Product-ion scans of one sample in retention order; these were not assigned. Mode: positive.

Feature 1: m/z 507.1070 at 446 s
125.0671 | 40
149.0257 | 125
171.0113 | 31
189.0540 | 80
189.0668 | 62
205.0309 | 37
205.0519 | 478
206.0498 | 44
207.0667 | 490
208.0628 | 85
229.0569 | 64
245.0365 | 83
247.0901 | 40
263.0912 | 999
264.0963 | 125
265.1089 | 724
266.1130 | 230
285.0668 | 47
295.1327 | 34
297.0522 | 37
305.0965 | 100
305.1076 | 54
305.1679 | 42
355.0644 | 70
355.0889 | 131
356.0831 | 135
356.1044 | 32
387.1511 | 72
391.0937 | 40
411.0447 | 32
413.1206 | 140
413.1328 | 67
414.1245 | 153
449.1223 | 54
469.0796 | 31
472.1681 | 152

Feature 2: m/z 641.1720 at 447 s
101.1176 | 96
123.0285 | 68
133.0938 | 134
171.0743 | 112
207.0704 | 184
229.0504 | 202
229.0768 | 66
247.0982 | 176
248.1318 | 88
255.1259 | 112
265.1029 | 111
265.1165 | 311
267.0965 | 66
269.0929 | 212
291.1260 | 78
365.2193 | 84
380.3546 | 76
411.3474 | 98
435.1009 | 407
435.1268 | 662
451.6996 | 86
453.1280 | 112
486.1830 | 116
493.1689 | 999
494.1684 | 88
494.1909 | 169
494.3029 | 78
546.3530 | 70
583.2098 | 90
591.8284 | 150
596.1320 | 90
598.3002 | 72
605.2401 | 88
609.2921 | 102
624.2163 | 70
624.3561 | 252

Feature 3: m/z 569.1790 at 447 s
149.0182 | 121
149.0254 | 161
189.0542 | 86
207.0620 | 73
207.0712 | 165
229.0592 | 70
247.0666 | 43
247.1025 | 68
265.1106 | 170
283.0154 | 49
297.0435 | 72
305.0995 | 133
345.1314 | 999
346.1336 | 108
355.0875 | 165
363.1429 | 304
363.1546 | 122
453.1276 | 48
465.0851 | 43
511.1567 | 573
512.1584 | 83
512.1808 | 55
514.2012 | 47
522.2811 | 54
528.1353 | 54
529.1527 | 47

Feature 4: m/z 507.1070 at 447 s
149.0022 | 54
149.0166 | 83
149.0266 | 328
150.0274 | 59
153.0944 | 68
177.0996 | 53
205.0531 | 376
207.0621 | 331
207.0707 | 232
208.0644 | 68
208.0732 | 249
229.0532 | 278
245.0511 | 63
247.0981 | 83
263.0879 | 365
263.1056 | 213
264.0984 | 74
265.1083 | 999
266.1135 | 80
266.1306 | 93
269.0356 | 60
283.0988 | 57
285.0730 | 106
305.0982 | 119
305.1083 | 345
306.0999 | 55
356.0760 | 93
365.2419 | 63
367.0841 | 55
414.1299 | 283
423.1553 | 57
439.0958 | 74
448.2047 | 51
467.1949 | 86
472.1602 | 94
472.1886 | 68

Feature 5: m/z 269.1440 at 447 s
69.0734 | 328
74.0676 | 255
81.0698 | 284
83.0848 | 220
91.0514 | 436
91.0597 | 260
93.0684 | 308
95.0884 | 636
107.0815 | 300
107.0912 | 284
109.0976 | 354
109.1030 | 999
121.1019 | 210
122.1136 | 313
123.1163 | 318
135.1212 | 215
141.0727 | 294
144.0834 | 279
149.0202 | 201
160.1315 | 289
163.1485 | 261
170.0973 | 220
181.1773 | 431
183.1126 | 186
191.1362 | 259
196.1278 | 196
198.1300 | 264
198.1430 | 193
210.1276 | 225
213.1545 | 237
226.1675 | 210
227.1625 | 198
227.1746 | 663
241.1909 | 548
252.1713 | 307
252.1830 | 261

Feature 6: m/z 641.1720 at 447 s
121.0364 | 61
149.0377 | 64
155.0393 | 80
198.1393 | 76
207.0648 | 117
229.0473 | 345
265.1109 | 122
265.1219 | 58
269.0986 | 92
281.1011 | 56
313.2776 | 53
361.1234 | 106
395.0915 | 67
409.1664 | 75
409.3142 | 51
413.1280 | 79
419.3682 | 83
435.1195 | 883
435.1477 | 71
436.1238 | 89
452.2805 | 59
454.1729 | 59
456.6751 | 56
468.7744 | 55
471.1506 | 61
493.1646 | 999
493.1802 | 805
494.1764 | 251
542.7729 | 78
556.7205 | 92
559.1052 | 63
559.1226 | 93
579.2888 | 55
586.5998 | 69
595.1923 | 75
604.8641 | 78

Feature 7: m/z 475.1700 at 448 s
107.0848 | 164
111.0816 | 197
121.0675 | 111
125.0937 | 173
161.0716 | 123
171.1046 | 210
181.0860 | 111
190.0659 | 316
207.0710 | 769
227.1103 | 115
229.1476 | 333
235.1094 | 136
247.0585 | 349
251.1259 | 999
265.1031 | 804
265.1147 | 668
266.1030 | 152
266.1176 | 590
267.0897 | 115
291.1065 | 218
301.1118 | 123
305.0785 | 115
306.1105 | 119
319.0883 | 156
334.1397 | 642
335.1602 | 111
337.1269 | 107
340.2496 | 208
351.1188 | 107
378.2707 | 164
399.0443 | 173
400.1695 | 116
416.0443 | 123
417.1560 | 296
458.1391 | 111
458.2572 | 185

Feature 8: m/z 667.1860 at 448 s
133.0873 | 59
149.0215 | 467
157.0479 | 72
157.0618 | 73
207.0655 | 86
215.0832 | 93
215.0937 | 283
234.1499 | 60
235.0916 | 57
265.1078 | 999
266.1102 | 69
283.1165 | 55
355.0871 | 57
377.2234 | 78
390.1898 | 65
413.1373 | 70
413.1813 | 95
424.6833 | 75
445.1243 | 62
453.1208 | 77
490.8501 | 64
493.1678 | 57
494.1665 | 69
525.2913 | 127
575.3163 | 95
609.2651 | 88
617.3350 | 137

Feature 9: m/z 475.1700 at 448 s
97.0646 | 133
149.0209 | 249
173.0694 | 146
189.0226 | 184
191.1416 | 270
197.1320 | 141
206.1339 | 141
207.0640 | 163
207.0747 | 240
224.0499 | 352
225.0756 | 154
228.1527 | 133
229.0512 | 197
229.1440 | 454
233.1343 | 133
241.1392 | 154
247.0571 | 133
247.1395 | 223
251.1307 | 493
255.1617 | 210
265.0904 | 129
265.1063 | 999
266.1095 | 183
280.1479 | 129
322.6542 | 236
327.0755 | 141
329.1313 | 296
334.1377 | 382
335.1415 | 399
357.1770 | 189
362.1439 | 154
364.8111 | 141
389.2698 | 141
417.1411 | 159
436.1615 | 141
457.1389 | 150

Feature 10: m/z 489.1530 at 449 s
91.0602 | 83
121.0377 | 86
141.0881 | 119
149.0211 | 708
149.0296 | 513
165.0913 | 100
189.0506 | 179
189.0592 | 296
192.7695 | 79
207.0646 | 999
207.0729 | 369
208.0663 | 229
265.1090 | 654
265.1257 | 84
266.1193 | 90
279.0875 | 79
294.1561 | 86
297.0472 | 433
302.0992 | 88
308.1708 | 81
344.1316 | 117
349.1163 | 989
355.0816 | 790
367.1213 | 128
367.1349 | 254
379.2529 | 90
401.2256 | 126
407.1271 | 143
407.2086 | 205
413.1282 | 432
414.1367 | 212
424.2355 | 79
447.2247 | 138
471.2520 | 86
472.1604 | 90
472.2654 | 79

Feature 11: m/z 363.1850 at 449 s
83.0557 | 41
121.0315 | 49
134.0317 | 37
149.0227 | 999
150.0271 | 63
154.0879 | 52
165.0923 | 63
189.0591 | 289
207.0650 | 256
207.0742 | 316
208.0733 | 49
217.1224 | 93
218.1201 | 45
219.1287 | 93
233.1668 | 41
246.0769 | 38
247.1374 | 40
248.1287 | 62
250.9362 | 38
266.2481 | 40
275.1825 | 58
275.1933 | 169
275.2066 | 100
276.1982 | 58
281.1967 | 41
293.1326 | 37
301.2134 | 54
302.2073 | 40
303.1991 | 78
317.1567 | 44
317.2050 | 54
318.2120 | 52
319.2351 | 43
345.1889 | 52
345.2090 | 341
363.1799 | 93

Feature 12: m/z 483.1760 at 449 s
121.1102 | 325
123.0790 | 314
129.0740 | 348
157.0466 | 415
177.0639 | 337
196.1398 | 314
209.0501 | 483
232.1376 | 314
237.0788 | 314
238.1365 | 539
238.1475 | 393
247.0695 | 595
247.9963 | 415
250.1646 | 628
258.0816 | 449
259.1346 | 763
271.2059 | 314
280.2269 | 505
284.2188 | 325
305.1007 | 516
323.1954 | 314
365.1974 | 314
367.1136 | 460
384.1856 | 999
401.1923 | 516
401.2108 | 864
407.2213 | 931
424.2832 | 337
424.9476 | 393
425.1823 | 539
438.9768 | 393
443.1742 | 830
444.2221 | 550
456.2541 | 505
465.2821 | 404
466.2481 | 397

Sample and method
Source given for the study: cover crops
Preparation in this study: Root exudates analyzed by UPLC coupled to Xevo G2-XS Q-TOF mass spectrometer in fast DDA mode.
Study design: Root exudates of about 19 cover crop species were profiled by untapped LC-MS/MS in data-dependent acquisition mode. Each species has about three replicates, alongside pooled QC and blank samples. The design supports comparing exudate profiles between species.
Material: root exudate
Dataset: CoverCrop RootExudates LCMS/MS DDA
